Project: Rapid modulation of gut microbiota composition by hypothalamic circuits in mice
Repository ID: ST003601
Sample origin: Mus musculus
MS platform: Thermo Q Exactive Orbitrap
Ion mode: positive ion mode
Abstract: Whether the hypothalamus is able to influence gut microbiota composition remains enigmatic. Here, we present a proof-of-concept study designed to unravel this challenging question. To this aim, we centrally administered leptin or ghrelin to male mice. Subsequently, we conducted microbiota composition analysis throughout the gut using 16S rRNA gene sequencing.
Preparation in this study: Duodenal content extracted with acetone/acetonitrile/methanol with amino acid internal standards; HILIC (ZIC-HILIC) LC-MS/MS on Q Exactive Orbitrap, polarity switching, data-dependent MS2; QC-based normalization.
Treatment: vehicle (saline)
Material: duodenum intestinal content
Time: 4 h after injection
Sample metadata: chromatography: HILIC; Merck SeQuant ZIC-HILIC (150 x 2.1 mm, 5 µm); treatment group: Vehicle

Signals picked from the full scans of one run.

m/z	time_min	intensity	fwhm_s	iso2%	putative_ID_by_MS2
72.0809	9.53	3.3e6	10	-
248.1491	9.59	3.7e7	19	1	CAR 4:0;O, C11H21NO5 [M+H]+
118.0863	9.64	5.7e8	13	-
177.1022	9.64	1.5e8	13	-
160.0757	9.64	9.7e7	13	-
124.1000	9.64	8.3e7	13	-
119.0896	9.64	3.3e7	13	-
101.0597	9.64	1.1e7	13	-	C5H9O2+
130.0862	9.64	6.3e6	13	-	C6H12NO2+
100.0757	9.64	5.4e6	23	-
123.0966	9.64	3.6e6	13	-
77.0913	9.64	2.7e6	13	-
81.0448	9.69	2.1e7	16	-
147.0764	9.69	2.2e6	13	-
90.0550	9.69	2.0e6	42	-
219.1338	9.75	4.2e6	16	-
260.1603	9.75	1.9e6	13	-	C11H22N3O4+
141.1134	9.80	5.0e6	29	-
253.1181	9.80	2.3e6	10	-	C12H17N2O4+
189.1233	9.85	5.0e6	13	-	C8H17N2O3+
158.1175	9.85	4.8e6	13	-
203.1390	9.85	4.0e6	10	-
157.0972	9.85	2.2e6	13	-	C7H13N2O2+
182.0812	9.91	2.2e8	13	-	Tyrosine, C9H11NO3 [M+H]+
192.1082	9.91	2.6e7	13	-
136.0757	9.91	1.8e7	13	-	C8H10NO+
165.0546	9.91	1.6e7	13	-	C9H9O3+
131.0815	9.91	1.5e7	13	-	C5H11N2O2+
417.2452	9.91	1.2e7	13	-	C17H33N6O6+
123.0440	9.91	6.5e6	13	-
245.1606	9.91	2.9e6	13	-	C10H21N4O3+
191.1048	9.91	2.0e6	16	-
83.0604	9.96	8.1e7	16	-
118.0816	10.01	1.8e7	16	-
118.0511	10.01	6.3e6	13	-
118.0804	10.01	6.1e6	16	-
118.1201	10.01	6.0e6	16	-
118.0791	10.01	3.9e6	13	-
118.0943	10.01	3.0e6	13	-
230.1860	10.01	2.0e6	9	-
235.1650	10.07	1.6e8	13	1
119.0895	10.07	1.3e8	13	-
138.0548	10.07	1.9e7	13	-
118.0905	10.07	1.9e7	13	53
118.0897	10.07	1.3e7	13	77
144.1018	10.07	7.9e6	16	-
118.0918	10.07	7.7e6	13	34
118.0526	10.07	3.4e6	19	-
140.0680	10.07	3.0e6	16	-
118.0930	10.07	2.8e6	13	-
131.1178	10.12	9.3e6	19	-	N-acetylputrescine, C6H14N2O [M+H]+
118.1209	10.12	4.3e6	13	-
84.0638	10.12	3.8e6	19	-
81.0447	10.17	1.8e7	19	-
116.0707	10.23	2.8e8	13	-
122.0843	10.23	1.2e8	13	-
117.0740	10.23	1.6e7	13	-
104.0706	10.23	1.2e7	10	-
121.0809	10.23	4.1e6	13	-
137.0458	10.23	2.1e6	80	-
362.0856	10.23	2.0e6	13	-
114.0663	10.28	7.7e6	22	-	C4H8N3O+
76.0757	10.28	2.4e6	13	-
132.1019	10.33	7.9e7	38	-	C6H14NO2+
81.0448	10.33	2.2e7	38	1
95.0604	10.33	8.8e6	51	-	C5H7N2+
141.1135	10.33	6.5e6	25	-
90.0913	10.33	5.5e6	41	-
87.0441	10.33	4.7e6	10	-
105.0740	10.33	2.9e6	13	-
86.0600	10.33	2.6e6	13	-	C4H8NO+
262.1283	10.39	6.5e6	13	-	CAR 4:1;O2, C11H19NO6 [M+H]+
290.1595	10.39	3.1e6	13	-	CAR 6:1;O2, C13H23NO6 [M+H]+
196.0968	10.39	2.1e6	13	-	C10H14NO3+
150.0583	10.44	9.3e6	26	-	Methionine, C5H11NO2S [M+H]+
255.0973	10.44	4.1e6	13	-	Nicotinamide riboside, C11H15N2O5 [M]+
123.0553	10.44	2.9e6	13	-
134.0812	10.44	2.0e6	19	-
162.1124	10.49	6.7e8	13	1	C7H16NO3+
139.1191	10.49	1.1e7	51	-
133.1052	10.49	5.3e6	48	-
90.0550	10.49	4.1e6	51	-
368.0942	10.49	3.6e6	13	-
138.0550	10.49	3.2e6	13	-	C7H8NO2+
267.1336	10.49	2.4e6	13	-
79.9897	10.49	2.1e6	22	-
127.1230	10.55	3.8e6	13	-	C7H15N2+
162.1125	10.60	1.8e9	12	1	C7H16NO3+
83.0604	10.60	8.2e7	25	-
163.1098	10.60	7.0e6	16	-
103.0390	10.60	2.2e6	16	-
84.9112	10.65	2.5e7	12	-
125.9378	10.65	2.4e7	12	-
79.9895	10.65	1.7e7	22	-
162.1052	10.65	1.3e7	16	-
162.1196	10.65	1.1e7	16	-
86.9087	10.65	1.0e7	12	-
162.0568	10.65	4.1e6	16	-
162.1217	10.65	3.8e6	22	-
162.1011	10.65	2.8e6	16	-
162.1182	10.70	7.8e6	19	-
200.0683	10.75	2.9e7	13	7
63.0636	10.75	3.6e6	13	-
79.9897	10.81	1.8e8	10	12
122.9245	10.86	4.6e7	16	15
206.8858	10.86	1.7e7	13	-
290.8470	10.86	9.3e6	13	-
208.8840	10.86	3.8e6	13	-
292.8450	10.86	2.6e6	13	-
374.8083	10.86	2.4e6	13	-
126.0220	10.97	2.7e8	13	5
163.9778	10.97	5.6e7	13	-
143.0485	10.97	4.7e7	13	-
201.9337	10.97	2.3e7	10	-
167.0485	10.97	1.1e7	13	-	C4H11N2O3S+
165.9762	10.97	3.3e6	13	-
203.9321	10.97	3.1e6	10	-
145.0443	10.97	2.2e6	13	-
72.0809	10.97	2.0e6	13	-
229.1545	11.07	2.9e6	16	-	C11H21N2O3+
90.0550	11.18	6.4e8	16	-
120.0655	11.18	3.5e7	13	-
91.0582	11.18	2.2e7	10	-
81.0448	11.18	1.9e7	35	-	C4H5N2+
94.0620	11.18	1.1e7	10	-
170.0325	11.18	7.3e6	16	-
125.0760	11.18	6.1e6	13	-
217.1545	11.18	5.2e6	13	-
132.0708	11.23	6.9e6	13	-
132.0693	11.23	3.8e6	13	-
132.0768	11.28	2.3e9	13	-
263.1460	11.28	1.7e8	13	1	C8H19N6O4+
133.0800	11.28	1.0e8	13	1
133.0738	11.28	2.5e7	13	-
264.1428	11.28	2.9e6	13	-
131.0816	11.28	2.7e6	22	-
156.0721	11.28	2.2e6	70	-
83.0604	11.34	6.9e7	25	-
118.0863	11.34	6.3e7	16	7
62.0603	11.34	1.1e7	16	-
124.1001	11.34	6.6e6	16	-
154.0586	11.34	5.8e6	19	-
132.1168	11.34	4.1e6	13	-
247.0575	11.34	2.7e6	13	-
86.0964	11.34	2.5e6	19	-	C5H12N+
241.1544	11.34	2.2e6	25	-	C12H21N2O3+
132.1016	11.39	7.1e7	19	-	C6H14NO2+
150.0583	11.39	1.3e7	41	-	Methionine, C5H11NO2S [M+H]+
139.1190	11.39	1.0e7	19	-
122.0844	11.39	9.8e6	25	-
133.0740	11.39	5.4e6	19	-
144.1018	11.39	4.8e6	16	-	C7H14NO2+
189.1233	11.39	4.3e6	10	-
72.0809	11.39	3.2e6	16	-
90.0581	11.39	2.7e6	13	-
130.0864	11.39	2.1e6	38	-
76.0394	11.39	2.0e6	19	-
166.0862	11.44	2.4e7	41	-	Phenylalanine, C9H11NO2 [M+H]+
110.0271	11.44	2.0e7	13	5
120.0656	11.44	1.7e7	22	-
74.0601	11.44	5.8e6	10	-
90.0913	11.44	4.8e6	35	-
161.0920	11.44	3.4e6	13	-	C6H13N2O3+
176.1134	11.44	2.6e6	25	-
137.0457	11.44	2.4e6	35	-
83.0604	11.50	6.7e7	13	-
64.0160	11.50	8.0e6	13	-
95.0604	11.50	7.9e6	54	-	C5H7N2+
148.0604	11.55	9.5e7	10	1	C5H9NO4 [M+H]+
130.0499	11.55	7.0e6	10	-
105.0421	11.55	5.0e6	19	-	C4H6N2Na+
308.0909	11.60	1.3e7	10	-
330.0728	11.60	8.6e6	13	-
265.1116	11.60	8.4e6	16	4	Thiamine, C12H17N4OS [M]+
352.0547	11.60	6.1e6	10	-
374.0366	11.60	4.9e6	10	-
192.0243	11.60	3.0e6	13	-
105.0424	11.71	1.2e8	13	-
158.9641	11.71	7.5e7	13	1
226.9514	11.71	6.7e7	13	1
132.0032	11.71	2.7e7	16	-
294.9388	11.71	2.5e7	13	1
81.0448	11.71	1.7e7	16	-
362.9261	11.71	1.6e7	13	2
430.9136	11.71	9.7e6	13	3
498.9013	11.71	6.4e6	13	-
566.8887	11.71	4.0e6	13	-
634.8761	11.71	2.5e6	13	-
172.9798	11.71	2.2e6	13	-
64.0160	11.76	1.5e8	13	-
90.9767	11.76	7.4e7	16	-
231.1702	11.76	4.2e6	13	-
191.0403	11.82	3.1e6	10	-
62.0603	11.82	2.0e6	16	-
147.0764	11.87	7.8e6	13	1	C5H11N2O3+
120.0032	11.87	4.9e6	10	-
115.0696	11.92	2.3e6	26	-
132.1020	12.03	1.1e8	16	-
118.0863	12.03	5.7e7	16	-
139.1191	12.03	1.1e7	16	-
